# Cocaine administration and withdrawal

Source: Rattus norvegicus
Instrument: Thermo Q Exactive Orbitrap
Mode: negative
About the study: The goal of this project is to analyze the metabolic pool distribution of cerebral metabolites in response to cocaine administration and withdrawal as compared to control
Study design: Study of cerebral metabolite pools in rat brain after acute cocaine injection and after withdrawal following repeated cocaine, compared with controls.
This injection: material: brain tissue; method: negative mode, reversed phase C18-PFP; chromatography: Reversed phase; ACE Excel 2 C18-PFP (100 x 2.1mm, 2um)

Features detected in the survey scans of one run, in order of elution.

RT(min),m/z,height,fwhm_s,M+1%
5.43,759.7,6.5e4,2,-
5.43,518.3,4.8e4,4,-
5.43,831.6,4.3e4,2,-
5.43,566.3,4.1e4,4,-
5.43,255.2,7.9e7,2,17
5.43,510.9,1.1e7,2,27
5.43,560.7,1.0e6,2,41
5.43,300.9,8.8e5,2,-
5.43,597.5,4.0e5,2,-
5.43,559.6,2.4e5,2,-
5.43,381.2,1.0e5,4,-
5.43,333.4,9.5e4,5,-
5.43,836.1,5.9e4,2,-
5.43,367.7,5.2e4,2,-
5.43,662.6,5.2e4,2,-
5.43,359.4,4.8e4,3,-
5.43,612.3,4.2e4,6,-
5.44,510.3,1.7e6,2,-
5.44,877.5,1.7e5,4,-
5.44,903.6,6.0e4,4,-
5.45,473.3,2.1e6,2,30
5.45,293.3,1.7e5,1,-
5.45,863.0,5.9e4,3,-
5.45,861.4,3.9e4,11,-
5.45,536.9,9.8e5,2,30
5.45,587.2,1.1e5,3,-
5.45,534.6,9.2e4,3,-
5.45,928.5,5.7e4,3,-
5.46,585.7,3.9e5,3,-
5.46,267.3,2.3e5,2,-
5.46,612.9,2.3e5,3,-
5.46,498.3,1.4e5,2,-
5.46,549.4,1.1e5,2,-
5.46,990.7,8.5e4,2,-
5.46,718.6,5.9e4,4,-
5.46,355.4,5.7e4,2,-
5.46,379.2,5.3e4,3,-
5.46,335.1,5.1e4,2,-
5.46,850.6,4.4e4,2,-
5.46,708.6,4.4e4,4,-
5.46,900.3,4.4e4,4,-
5.46,715.6,4.4e4,3,-
5.47,281.3,1.0e8,2,21
5.47,562.9,2.3e7,2,30
5.47,326.9,9.4e5,2,29
5.47,614.1,2.4e5,2,21
5.47,585.4,2.4e5,3,-
5.47,627.1,1.7e5,1,48
5.47,365.1,1.3e5,2,34
5.47,878.6,1.3e5,2,-
5.47,728.2,9.4e4,2,-
5.47,929.1,8.6e4,1,-
5.47,760.4,8.6e4,2,54
5.47,285.2,7.5e4,2,-
5.47,499.4,7.5e4,2,-
5.47,459.5,6.6e4,4,-
5.47,686.9,5.6e4,2,-
5.47,773.6,5.0e4,3,-
5.47,548.6,4.9e4,3,-
5.47,640.4,2.9e5,2,51
5.47,613.4,1.7e5,3,-
5.47,727.4,4.6e4,4,-
5.48,832.7,7.7e4,4,-
5.48,612.0,7.2e4,2,-
5.48,667.3,4.3e4,3,-
5.49,331.3,4.1e6,2,22
5.49,269.3,4.1e6,3,17
5.49,551.1,1.6e5,3,44
5.49,248.2,2.0e5,2,20
5.49,874.5,1.3e5,5,-
5.50,302.5,5.7e4,2,-
5.51,205.2,9.9e5,2,13
5.51,450.3,2.8e5,2,25
5.51,877.2,9.9e4,6,-
5.51,319.4,8.2e4,2,22
5.51,886.2,4.6e4,5,-
5.52,307.3,9.7e5,2,18
5.52,833.6,1.4e5,5,47
5.52,476.3,9.1e4,2,31
5.52,831.6,8.6e4,5,-
5.52,897.5,3.9e4,3,-
5.54,646.6,3.2e5,25,46
5.54,645.6,2.9e5,5,-
5.54,357.3,7.8e4,2,36
5.55,295.3,8.0e5,3,23
5.55,500.4,1.8e5,2,28
5.57,476.3,5.1e5,1,23
5.58,318.5,2.3e7,2,19
5.58,317.6,6.5e6,2,-
5.58,316.7,6.8e5,2,-
5.58,636.7,6.2e5,1,-
5.58,364.3,1.6e5,2,25
5.58,649.7,4.3e4,6,-
5.58,637.5,8.0e5,2,38
5.58,635.7,1.4e5,3,-
5.58,363.4,1.1e5,2,-
5.58,634.7,4.8e4,2,-
5.58,403.4,4.5e4,3,41
5.59,616.0,1.6e5,2,36
5.59,445.5,1.5e5,4,-
5.59,872.6,4.8e4,3,-
5.60,283.3,3.2e7,2,18
5.60,566.9,1.4e6,2,43
5.60,329.2,1.7e5,3,36
5.61,861.4,5.7e4,3,-
5.61,367.1,3.9e4,2,29
5.64,345.3,2.4e5,47,-
5.64,916.1,4.3e4,7,-
5.65,309.3,6.9e5,2,24
5.65,363.2,5.2e4,2,-
5.65,478.3,2.4e5,2,23
5.65,275.2,4.3e4,2,22
5.67,554.1,9.0e4,2,27
5.67,568.0,8.4e4,2,25
5.67,452.4,8.2e4,2,20
5.68,297.4,1.2e5,3,23
5.72,346.4,6.7e4,34,-
5.72,478.3,1.4e6,2,24
5.72,957.0,9.4e4,2,46
5.72,561.8,8.4e4,3,31
5.73,297.3,1.9e5,2,21
5.73,583.9,5.8e4,3,23
5.73,695.4,4.9e4,3,48
5.74,618.0,8.3e4,2,36
5.74,604.2,8.3e4,2,31
5.74,517.5,3.9e4,15,-
5.75,874.7,1.8e5,3,-
5.75,459.4,4.2e4,4,38
5.76,594.1,1.3e5,2,26
5.76,580.1,1.1e5,2,34
5.76,859.6,5.8e4,7,-
5.77,301.3,1.1e5,2,23
5.77,315.2,5.1e4,2,-
5.77,389.2,3.8e5,2,23
5.77,901.3,5.7e4,27,-
5.77,284.3,5.7e4,3,-
5.78,627.5,5.3e4,4,35
5.78,860.6,4.1e4,10,-
5.79,314.2,4.2e4,4,-
5.79,886.5,5.0e4,18,-
5.80,902.3,7.6e4,46,-
5.82,277.2,3.4e5,2,20
5.82,394.8,1.1e5,2,41
5.82,365.2,1.1e5,3,22
5.82,259.3,1.0e5,2,15
5.82,393.9,5.0e4,2,-
5.82,350.7,1.1e5,3,15
5.82,897.0,4.7e4,23,-
5.82,891.2,4.6e4,15,-
5.85,958.8,3.9e4,8,-
5.86,400.8,4.9e4,6,20
5.87,356.9,4.3e4,4,20
5.87,311.4,7.5e5,2,24
5.88,253.3,2.8e5,2,21
5.89,370.8,1.4e5,2,21
5.92,556.1,4.9e4,2,33
5.93,415.2,5.5e4,3,27
5.93,480.3,3.2e5,2,36
5.93,279.3,5.9e4,3,-
5.95,659.6,7.3e4,9,-
5.95,661.7,4.2e4,27,-
5.96,391.2,4.5e5,2,23
5.96,303.3,3.9e5,2,25
5.96,285.2,3.8e5,2,19
5.96,420.7,1.8e5,4,17
5.96,377.0,1.7e5,2,16
5.96,889.2,1.6e5,37,-
5.96,872.9,7.7e4,3,-
5.96,409.0,7.3e4,2,24
5.96,317.3,5.2e4,2,31
5.96,367.4,4.9e4,5,-
5.97,660.7,1.0e5,18,-
5.97,408.7,5.7e4,2,-
5.98,965.2,8.8e4,4,45
5.98,890.2,8.6e4,16,-
6.00,582.1,1.6e5,3,26
6.00,596.0,1.5e5,3,28
6.00,979.3,7.9e4,6,-
6.00,395.5,6.2e4,5,-
6.01,279.3,5.7e5,2,23
6.01,396.8,2.7e5,2,25
6.01,352.9,2.0e5,2,23
6.02,979.0,7.1e4,6,-
6.02,782.2,5.3e4,5,29
6.03,887.2,1.1e5,22,-
6.03,861.6,4.1e4,10,-
6.06,807.5,7.6e4,5,46
6.06,403.4,4.0e4,9,-
6.06,417.3,9.5e4,3,30
6.06,877.4,6.7e4,38,-
6.06,446.5,6.0e4,18,-
6.07,980.2,4.4e4,6,93
6.09,903.3,3.9e4,31,-
6.10,648.7,9.6e4,40,-
6.12,862.4,6.5e4,16,-
6.12,536.6,5.0e4,12,-
6.12,896.3,4.4e4,11,-
6.13,409.4,1.7e5,4,30
6.15,305.4,4.8e4,3,-
6.16,873.4,1.8e5,30,-
